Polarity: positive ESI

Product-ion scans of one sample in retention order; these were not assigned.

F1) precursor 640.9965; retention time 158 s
242.9240 81
253.9091 70
290.1424 68
294.9849 100
339.1847 68
341.1033 68
358.0414 81
394.8989 73
420.9756 84
425.0727 68
475.0852 86
518.1474 78
539.0780 73
584.0408 70
600.9980 78
602.0325 95
622.0406 70
638.2805 86

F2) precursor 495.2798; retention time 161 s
113.0589 4
181.0494 12
197.0451 4
218.9631 7
219.0534 4
239.0162 4
239.0753 4
247.0583 3
254.0258 4
262.0829 5
273.0890 3
276.0545 4
279.1342 3
291.0419 4
295.1310 3
336.1386 4
416.0118 4
495.2769 100

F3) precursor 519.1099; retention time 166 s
114.9190 7
151.0382 9
173.1212 8
177.0160 7
177.1125 15
209.1557 8
221.0721 7
239.1438 7
242.1527 7
267.1555 7
279.1357 9
301.1047 12
315.0223 9
325.9606 8
335.0723 9
363.1786 8
397.0083 9
519.1133 100

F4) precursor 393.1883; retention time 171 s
86.9768 7
162.0546 5
180.0631 5
184.9576 5
243.0719 5
245.0818 6
281.0549 4
283.0248 6
306.3181 5
311.9328 5
322.3073 7
323.0204 6
332.0025 5
333.1811 5
338.9997 5
339.1096 7
391.2241 5
393.1888 100

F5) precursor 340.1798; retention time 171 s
89.0547 8
122.0527 5
133.1056 5
137.0955 4
175.0201 5
181.0482 8
183.9534 4
186.0666 7
247.1196 5
250.9388 4
251.0833 8
258.1040 6
259.0429 6
281.0681 9
299.1170 4
302.1060 5
338.1744 11
340.1785 100

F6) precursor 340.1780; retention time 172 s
90.0630 11
113.0585 8
163.0865 11
177.0556 8
181.0470 16
220.1037 7
233.0672 7
238.0014 8
263.0014 7
269.0490 8
277.0288 8
306.0733 6
312.0187 6
319.0922 10
323.0731 7
336.8392 7
340.1812 100

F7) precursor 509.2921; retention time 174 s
86.0959 5
93.0699 6
154.1257 5
167.0715 5
205.0528 5
243.9253 5
271.1433 7
335.1830 8
347.4218 7
351.1163 5
351.1727 5
361.1372 8
415.1594 9
416.1422 5
445.0937 5
453.2333 6
471.1163 7
509.2915 100

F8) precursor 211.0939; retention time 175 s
134.1017 8
149.0458 5
166.0924 5
186.0429 7
190.0008 5
201.8284 4
211.0956 100

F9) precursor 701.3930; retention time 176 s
129.0658 2
233.0275 2
321.1382 3
401.1161 2
401.1719 2
437.1117 3
441.9887 2
489.1382 2
502.0659 2
504.1900 2
591.7477 2
602.0569 3
622.0310 2
635.1600 2
644.0064 12
697.8516 2
699.2243 2
701.3969 100

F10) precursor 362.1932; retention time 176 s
89.0594 7
109.0684 6
163.0690 5
166.0910 6
179.0703 6
183.1351 5
191.1136 7
207.0513 6
267.1054 6
271.0946 5
288.9299 7
305.0984 8
320.8842 6
325.0516 6
329.7324 6
360.1904 7
360.6819 6
362.1932 100

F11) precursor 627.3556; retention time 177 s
167.9380 5
170.0156 7
181.0519 7
204.9747 11
211.0615 5
269.9368 6
270.9366 6
279.0128 6
293.9357 5
332.9468 6
412.9702 5
415.9793 7
453.1129 8
542.4790 5
624.0331 61
625.0250 18
625.3681 7
627.3594 100

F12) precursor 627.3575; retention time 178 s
185.9454 7
247.9341 6
267.9323 6
290.9355 9
349.9559 7
393.1727 7
415.9794 6
475.1501 10
477.9892 8
542.0195 9
558.1214 6
560.0089 12
603.0164 7
622.0262 8
623.9374 9
624.0375 100
625.0096 16
627.3593 82

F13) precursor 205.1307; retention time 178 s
93.0648 5
112.0332 4
115.0554 4
123.0800 4
146.0619 5
173.0608 4
178.0982 5
178.1236 22
190.0487 6
195.0214 4
196.1012 6
205.1292 100

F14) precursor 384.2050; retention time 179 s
80.0534 6
123.0739 4
129.9876 5
133.0850 5
144.0770 4
167.0753 4
167.9357 5
207.0531 4
267.1166 7
289.0610 5
345.0143 4
359.6889 4
362.1140 4
381.1826 4
381.7028 4
382.1937 7
382.6876 4
384.2046 100

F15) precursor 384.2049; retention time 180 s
89.0614 2
102.0176 2
140.0537 2
144.0804 2
166.0910 2
209.1388 2
269.0677 3
287.1146 2
301.0161 2
341.1931 2
341.2152 3
351.0132 2
370.0444 3
379.0950 2
381.1967 2
381.7024 3
382.2263 2
384.2053 100

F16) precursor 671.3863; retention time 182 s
181.0490 11
213.9553 8
289.0099 6
312.1794 6
347.2589 6
368.0890 8
369.1767 6
398.1716 8
429.3891 6
445.1017 7
471.0722 8
525.0207 6
555.1231 6
562.0186 6
609.1801 7
622.0206 6
623.0323 7
671.3834 100

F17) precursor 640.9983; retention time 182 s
129.0958 50
183.9681 54
194.9752 52
205.0471 71
231.1718 69
245.0708 58
283.0881 46
301.0297 65
314.2029 52
327.9996 54
333.0543 73
372.9697 62
427.0917 77
500.2799 54
540.0078 60
602.0181 100
604.0146 71
622.0350 83

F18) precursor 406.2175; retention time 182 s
162.9036 2
163.0283 2
188.1023 2
201.0087 2
210.1133 3
252.0900 2
286.0674 2
324.0970 2
327.3321 3
328.9691 2
342.8676 2
350.4179 3
362.9467 2
385.4743 3
387.0996 2
389.2945 2
403.7076 5
406.2177 100

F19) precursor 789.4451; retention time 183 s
293.1749 4
325.0284 4
343.0067 4
351.2053 5
373.9594 4
382.7448 5
415.1758 5
435.2397 4
460.0617 5
502.6686 5
564.0098 5
601.9993 4
644.5277 4
661.4167 5
755.9639 5
785.4794 5
786.9673 4
789.4488 100

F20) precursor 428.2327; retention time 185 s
123.0886 4
177.1138 8
208.0557 4
233.0765 4
248.8966 4
251.0782 5
256.0424 5
263.1241 4
334.1218 5
383.9997 4
411.1227 4
412.8593 4
417.7151 5
421.9232 7
425.2437 8
425.7171 4
426.2206 5
428.2307 100

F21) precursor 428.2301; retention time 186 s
133.0876 3
161.1367 3
166.0915 3
181.0471 3
197.1062 3
207.0575 4
217.0628 3
232.0707 7
232.1324 3
233.0685 3
292.0634 3
315.8890 3
362.0007 3
371.0967 3
375.2143 3
392.0286 3
417.2349 3
428.2278 100

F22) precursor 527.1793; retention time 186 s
123.0450 5
140.0481 10
152.0596 5
153.0527 6
181.0509 100
182.0224 4
182.0608 6
185.0813 18
199.0588 9
286.0191 6
343.1038 11
381.2283 5
453.1148 5
489.2898 6
517.4526 5
524.2697 6
524.3130 6
525.3136 5

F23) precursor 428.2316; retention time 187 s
127.8913 4
155.0152 6
185.0894 6
188.0996 6
191.1240 4
215.0563 4
232.0674 5
245.0441 4
250.0920 4
269.0705 6
320.9192 5
326.0607 6
384.1572 5
407.1770 4
408.2031 5
417.2616 5
426.2486 5
428.2281 100

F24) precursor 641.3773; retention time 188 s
182.9975 5
230.0114 5
233.0270 5
251.0267 4
269.9331 4
314.8164 4
350.0316 5
365.0906 5
366.1446 5
442.1590 5
450.0099 5
515.1656 6
528.1761 4
530.1366 6
622.0397 4
625.9448 5
639.3943 6
641.3708 100

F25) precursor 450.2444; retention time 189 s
89.0701 4
110.9724 3
133.0853 6
136.0088 4
144.0776 4
225.0812 3
291.0509 2
309.0217 3
317.1477 3
339.0916 3
352.0695 3
368.1606 3
373.1188 5
424.1069 4
439.2473 5
447.7437 7
448.2010 4
450.2469 100

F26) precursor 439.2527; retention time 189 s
89.0588 100
90.0706 11
133.0880 37
144.0784 24
166.0899 32
175.0972 16
188.1064 40
210.1163 32
223.0446 10
232.1279 20
254.1455 11
318.1357 10
319.1134 10
326.1380 13
330.1196 9
406.1680 10
413.3272 11
437.2498 18

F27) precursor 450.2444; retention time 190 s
166.9430 4
181.0488 6
181.0861 4
193.0856 5
219.0438 4
251.1500 4
260.0758 5
363.1282 6
378.1505 4
386.1007 5
395.7254 7
396.0887 4
405.0280 5
408.1663 4
425.7273 5
447.7459 7
448.2560 5
450.2441 100

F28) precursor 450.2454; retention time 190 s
87.0446 3
89.0571 4
134.0976 4
146.0957 4
155.1018 5
160.9871 4
182.0489 3
197.1140 4
210.1180 4
254.1362 4
304.0963 4
343.1480 4
361.0891 4
439.2538 4
447.2158 5
447.2619 6
447.7414 8
450.2426 100

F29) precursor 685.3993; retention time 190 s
125.9882 4
137.0583 4
214.9391 4
322.0191 4
342.9257 5
345.1808 4
347.0564 4
365.0463 4
394.1083 4
403.9459 4
440.0378 4
540.5671 4
578.6758 4
587.1136 6
601.9108 4
622.0282 10
659.1798 4
685.3975 100

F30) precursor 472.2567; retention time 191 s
89.0602 8
133.0845 15
188.1085 6
194.9660 6
210.1136 12
222.1433 7
232.1239 13
235.0686 6
251.0748 6
321.1060 7
359.6955 6
445.2811 7
450.7500 7
461.2485 9
469.2491 25
469.7462 8
469.8022 8
472.2579 100

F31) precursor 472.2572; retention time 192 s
80.9485 2
144.0776 5
177.0600 2
177.1130 7
188.1082 5
211.1309 3
214.9872 2
231.0630 3
232.1216 3
298.6764 3
364.0774 3
442.2067 3
453.1793 3
461.2653 5
469.2501 5
469.7529 10
470.2489 10
472.2559 100

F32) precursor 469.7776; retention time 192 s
89.0604 76
144.0724 48
188.1074 70
197.0890 42
207.0257 50
221.1390 52
232.1224 100
243.0442 45
252.1342 42
278.0998 47
336.0735 47
340.9809 44
373.0941 50
394.9318 42
399.0849 45
417.9675 48
450.2838 42
467.2511 53

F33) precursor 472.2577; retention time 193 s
89.0472 8
124.0856 5
156.1092 5
188.1260 4
207.0963 4
232.1269 11
304.1831 4
308.2079 4
313.1295 6
321.1284 5
345.0328 4
428.9917 4
452.0715 5
462.2712 5
469.2518 9
469.7703 7
470.2548 7
472.2574 100

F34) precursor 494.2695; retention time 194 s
89.0577 8
111.0415 6
169.0907 5
188.1079 7
196.1606 7
199.0895 6
210.1119 6
246.9200 6
270.1572 6
276.1479 6
277.0867 5
328.0032 6
360.0413 7
367.1765 6
435.2101 6
491.2643 19
492.2654 5
494.2670 100

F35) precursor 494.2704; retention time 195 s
166.0914 8
175.0542 4
188.0993 6
245.0752 3
254.1340 5
274.0792 4
318.9801 4
393.0137 5
408.2125 4
446.2140 4
469.9800 4
482.1321 4
483.7895 6
484.2863 5
491.2616 14
491.7728 6
492.2976 5
494.2697 100

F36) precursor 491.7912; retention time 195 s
124.0820 33
133.0869 100
144.0842 43
145.0244 32
181.0485 34
188.0980 44
220.0042 32
226.9556 32
242.9919 37
245.0327 38
276.0744 32
276.1546 34
307.9214 32
315.1099 41
362.0273 33
382.9111 37
400.2215 38
489.1323 34

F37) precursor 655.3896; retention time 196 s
127.0342 5
181.0506 7
214.9229 7
233.1175 7
337.1765 6
375.8610 7
447.4088 6
458.1501 8
480.2231 5
488.6638 7
510.2066 5
527.4397 11
562.2676 6
619.4979 7
651.0382 10
652.3658 7
653.4615 7
655.3875 100

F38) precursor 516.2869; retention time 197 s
97.0269 6
108.0645 6
111.0707 5
177.0786 6
177.1090 6
186.1262 7
191.1407 5
210.1059 6
265.1750 7
301.1071 7
304.0013 7
305.8581 5
374.8900 6
393.0797 5
505.3027 10
513.7624 9
514.3059 6
516.2818 100

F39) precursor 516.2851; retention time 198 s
133.0891 24
134.0935 7
139.0734 9
153.0522 9
166.0916 12
177.1149 9
188.1021 8
205.0812 8
232.1296 8
271.2065 7
276.1682 9
306.1858 10
314.0656 7
360.0995 8
419.9329 9
513.1909 7
513.8307 8
516.2870 100

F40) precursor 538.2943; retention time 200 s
89.0561 2
133.0868 4
144.0796 4
177.1151 4
184.0701 3
210.1081 2
232.1247 4
249.1456 3
311.2625 3
328.0748 3
452.2599 2
459.2505 2
525.2968 3
527.3069 5
527.8111 7
535.2913 8
535.8190 4
538.2972 100

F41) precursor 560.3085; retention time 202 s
144.0700 4
161.0585 4
175.1388 4
231.1237 4
260.1257 4
294.1965 5
341.0402 4
347.0570 7
356.0797 4
367.2153 4
394.2702 4
407.3855 4
511.0523 4
543.1465 4
557.2957 9
557.8150 5
558.3360 6
560.3105 100

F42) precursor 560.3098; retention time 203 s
89.0598 8
177.1132 4
196.1103 6
253.0031 5
258.0279 4
259.0901 7
319.1049 4
361.0227 4
381.1913 4
421.0969 4
435.5287 4
448.1249 4
518.0520 5
549.3305 8
557.2949 8
558.2455 4
558.3272 7
560.3118 100

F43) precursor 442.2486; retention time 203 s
84.0455 8
85.0603 7
110.9802 8
133.0846 17
205.9709 8
210.1199 7
218.0456 7
221.1409 7
366.1958 9
377.0588 9
408.9662 7
417.5106 10
422.8777 8
424.1070 7
439.2404 9
439.7328 15
440.2401 8
442.2474 100

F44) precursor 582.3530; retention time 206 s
89.0588 67
90.0645 35
102.0666 43
133.0833 79
134.0887 27
135.0879 27
136.0627 25
146.0983 28
155.1007 26
177.1130 100
221.1327 48
243.1432 25
268.0893 29
280.1143 25
373.9674 51
493.3008 29
504.5741 29
579.8293 29

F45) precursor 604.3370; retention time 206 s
80.9461 4
115.0377 5
133.0911 4
147.1019 5
222.1430 4
244.9925 5
278.9537 5
293.1662 5
317.1416 5
333.0133 5
344.1040 5
347.2073 4
354.1203 4
449.1700 5
465.2154 6
601.3367 7
602.3376 11
604.3339 100

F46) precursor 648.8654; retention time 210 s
117.0880 11
133.0689 16
205.1401 10
281.0685 12
329.1530 11
376.1444 10
386.2131 10
443.0417 12
475.2405 13
490.5967 13
504.6741 13
511.9649 10
581.0386 10
586.6320 11
637.8715 21
646.3312 10
646.3964 17
648.8624 100

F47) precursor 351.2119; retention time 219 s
101.0672 5
174.0417 3
174.9961 6
177.1239 4
214.0540 3
243.1443 3
251.8900 3
269.0211 4
288.1177 3
306.2594 4
319.0374 3
326.0961 3
327.9956 4
333.1085 4
339.2163 5
341.9739 4
349.1909 14
351.2129 100

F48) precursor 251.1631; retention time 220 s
95.0846 7
96.0864 7
99.0421 6
115.9607 7
155.0720 5
166.0795 8
170.0241 6
174.9864 5
175.1201 13
177.0829 12
189.0369 7
195.0743 8
204.0092 5
204.0635 7
228.1028 5
233.1126 7
243.0501 6
251.1631 100

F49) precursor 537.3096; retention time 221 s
155.1002 61
177.1131 53
201.0662 77
215.0673 51
235.7920 58
249.1693 65
250.1565 58
251.1553 58
267.1606 54
290.1691 54
353.9406 53
356.1439 58
381.1862 53
407.7588 81
462.0764 68
485.0053 53
504.8065 84
535.3265 100

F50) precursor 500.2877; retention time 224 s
88.0335 8
96.0895 12
153.0844 10
157.9659 11
177.1190 10
188.0999 11
191.1347 9
218.9580 8
223.0882 8
235.1697 10
320.9836 11
324.8833 9
369.1626 8
427.4854 12
442.5398 8
481.0271 13
498.2297 8
500.2933 100

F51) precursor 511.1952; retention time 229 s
79.0592 10
107.0878 7
157.0782 9
214.0860 7
233.9362 7
259.0171 7
263.0846 10
279.0010 8
292.9229 9
308.1548 7
362.0983 9
364.2122 7
482.9834 12
490.5956 10
491.2347 7
497.1848 8
509.2678 12
511.2001 100

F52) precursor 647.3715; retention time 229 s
86.0978 7
135.1080 6
137.0583 10
177.1178 9
189.1407 6
323.0992 8
326.9357 7
334.9896 6
378.9820 7
491.1435 7
597.5217 6
622.0268 8
644.0125 100
644.6093 9
645.0267 30
645.3580 9
645.7145 8
647.3701 15

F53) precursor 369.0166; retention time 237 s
155.0644 38
155.1065 38
167.9397 42
200.9476 53
227.0253 47
227.1531 42
230.9286 43
257.1056 40
288.9821 57
309.9543 42
326.9492 48
339.0114 47
339.9949 92
347.9951 75
349.0214 38
349.0482 52
353.2300 40
367.2046 100

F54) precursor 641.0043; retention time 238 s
89.0594 26
171.0406 25
181.0518 90
185.9802 24
231.0438 27
294.0075 26
302.8971 29
306.9890 42
366.9670 24
411.1359 26
443.1912 33
451.7723 28
517.5498 31
528.4849 28
571.8087 27
602.0317 57
637.3750 31
641.0038 100

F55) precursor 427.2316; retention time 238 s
110.0661 8
114.0911 8
120.0867 7
170.0153 7
181.0388 7
189.1259 8
215.9324 11
226.0997 6
233.0489 7
242.9678 10
246.1177 7
266.8939 7
269.2256 7
288.9933 8
326.1518 7
403.8935 11
411.2311 8
427.2321 100

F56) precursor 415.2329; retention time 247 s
107.0866 7
153.0860 5
171.0933 7
177.0069 8
217.0494 6
227.1244 19
254.0848 9
283.1097 11
329.9576 6
345.1712 9
355.8981 7
358.1237 7
367.1848 6
374.1581 9
380.0443 7
384.6750 9
395.2852 6
415.2355 100

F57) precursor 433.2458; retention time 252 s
83.0863 8
87.0406 9
125.1021 13
171.1035 11
185.0181 13
189.1140 8
201.0157 10
227.1304 70
229.1336 18
245.1330 25
246.1503 12
294.0643 8
387.2964 11
397.2145 17
405.0997 9
415.2330 100
416.2296 11
431.2365 12

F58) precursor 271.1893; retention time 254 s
127.0793 7
155.1048 6
158.0098 7
219.1341 6
239.0789 13
249.0726 7
253.1575 4
255.0419 5
271.1877 100

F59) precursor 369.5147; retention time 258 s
107.0887 36
202.0089 30
209.9838 31
246.9405 40
271.9378 43
300.3314 28
302.1801 36
310.0695 36
321.3997 38
329.2584 34
336.9289 36
338.9957 34
340.0698 34
348.0078 56
349.0037 100
358.0083 68
367.1754 29
367.2119 55

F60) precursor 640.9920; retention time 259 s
133.0924 18
143.1054 17
226.0188 17
261.1266 24
271.1058 20
323.0236 33
439.2505 22
486.0718 17
490.9058 18
510.9235 20
538.0056 20
542.0070 24
561.9991 17
587.6004 31
602.0092 40
638.3727 17
639.0034 18
640.9973 100

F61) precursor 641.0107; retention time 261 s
173.1396 19
263.0366 20
308.0776 16
345.1765 17
353.2273 20
371.2251 16
414.9336 19
429.2473 16
432.9436 19
491.9170 17
531.5689 18
543.1910 17
545.1349 17
549.5798 16
589.0450 25
603.0331 29
603.1689 23
641.0012 100

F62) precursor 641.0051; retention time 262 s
161.0620 46
182.1254 35
263.1049 29
271.1225 32
275.9567 32
276.0480 32
329.1778 33
333.1851 29
345.2081 32
544.9587 39
602.0125 36
624.0610 30
629.7979 37
638.3716 45
638.8881 49
639.0242 46
639.3046 62
641.0004 100

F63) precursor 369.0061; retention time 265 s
167.9285 35
199.0191 30
225.0172 42
229.0296 39
229.9218 31
236.1057 39
247.9312 54
249.9370 30
253.0990 50
301.0550 34
306.1441 31
309.6986 39
327.1128 36
339.0089 53
349.0070 100
358.2205 41
367.1805 34
367.2059 58

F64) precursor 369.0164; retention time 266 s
121.0633 37
193.9792 46
250.9896 44
254.9679 44
285.1601 44
301.0923 35
308.9842 60
318.7333 46
327.9553 41
338.0083 74
343.1783 41
347.3024 40
348.0094 100
348.7746 44
349.0121 68
352.2021 38
360.0153 37
367.2129 47

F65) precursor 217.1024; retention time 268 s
117.0674 65
155.0603 49
165.0066 57
193.1022 73
194.9368 100
199.1386 84
206.0945 78
206.1409 92
207.0132 49
209.0365 54

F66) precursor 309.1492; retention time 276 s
83.0103 6
97.0599 7
107.0489 9
133.0648 13
137.0586 15
147.0439 13
147.0835 10
161.0614 14
162.0665 20
165.0736 7
178.0793 7
235.0711 10
267.0973 10
277.1298 7
278.1310 8
294.1393 7
307.2086 11
309.1499 100

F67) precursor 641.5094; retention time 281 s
89.0602 37
133.0813 23
166.0907 29
177.1105 23
207.1154 25
221.1377 25
273.2967 29
299.1413 30
566.4305 24
601.5701 24
602.0273 100
620.0056 35
622.0067 41
637.6469 29
639.0373 28
639.3172 30
639.4055 31
641.5081 73

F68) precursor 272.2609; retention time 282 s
81.0664 33
85.1020 37
112.9222 56
181.0697 63
193.0820 43
195.1317 50
201.1583 52
207.0145 33
215.0814 41
231.2642 44
240.1073 54
248.0495 30
255.2466 74
256.2595 33
267.1656 63
272.2635 100

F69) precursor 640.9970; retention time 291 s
89.0585 49
99.0759 27
133.0467 28
189.9667 37
199.1325 28
225.1098 36
247.9374 29
385.9012 27
436.9521 28
454.8976 30
467.0394 37
490.0490 30
526.3291 28
575.0399 29
590.9122 31
602.0277 47
639.3289 41
641.0016 100

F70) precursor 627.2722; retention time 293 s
89.0625 9
161.0114 6
190.1184 6
206.9747 6
267.1673 7
269.9368 9
279.1785 8
354.9601 6
373.9565 7
439.1692 7
542.0085 10
542.0606 6
622.0335 9
623.0269 13
623.9777 7
624.0329 100
624.9998 6
625.0342 10

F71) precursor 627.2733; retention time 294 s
213.1106 5
267.9343 6
287.9191 6
291.9493 5
332.9549 5
395.9712 5
457.1816 10
478.0019 7
479.9975 8
519.1619 6
521.6347 5
542.0243 11
585.0015 5
623.7149 5
624.0332 100
624.1084 6
624.3356 5
625.0312 15

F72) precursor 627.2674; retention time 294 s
172.1458 5
209.0509 5
210.9264 5
213.1085 5
241.9427 5
244.9299 5
314.3060 5
328.9584 6
415.9861 5
478.9696 5
542.0038 6
588.3440 5
622.0390 5
623.0358 5
624.0342 100
625.0350 19
625.3373 5
627.2711 14

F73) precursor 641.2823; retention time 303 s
109.0742 33
133.0838 45
153.0374 27
158.9260 36
171.1163 29
181.0331 26
185.0919 31
227.0606 45
245.0790 64
263.0806 65
269.9266 29
295.1085 25
342.1625 32
422.9076 29
453.1790 67
536.4788 33
602.0092 28
641.2821 100

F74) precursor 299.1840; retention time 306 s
97.0946 8
146.9940 6
157.8998 5
162.0600 13
183.0033 11
227.1344 7
231.0560 7
233.0741 5
242.0716 7
250.9642 9
279.2290 7
283.2226 8
291.8929 7
297.2404 10
299.1822 100
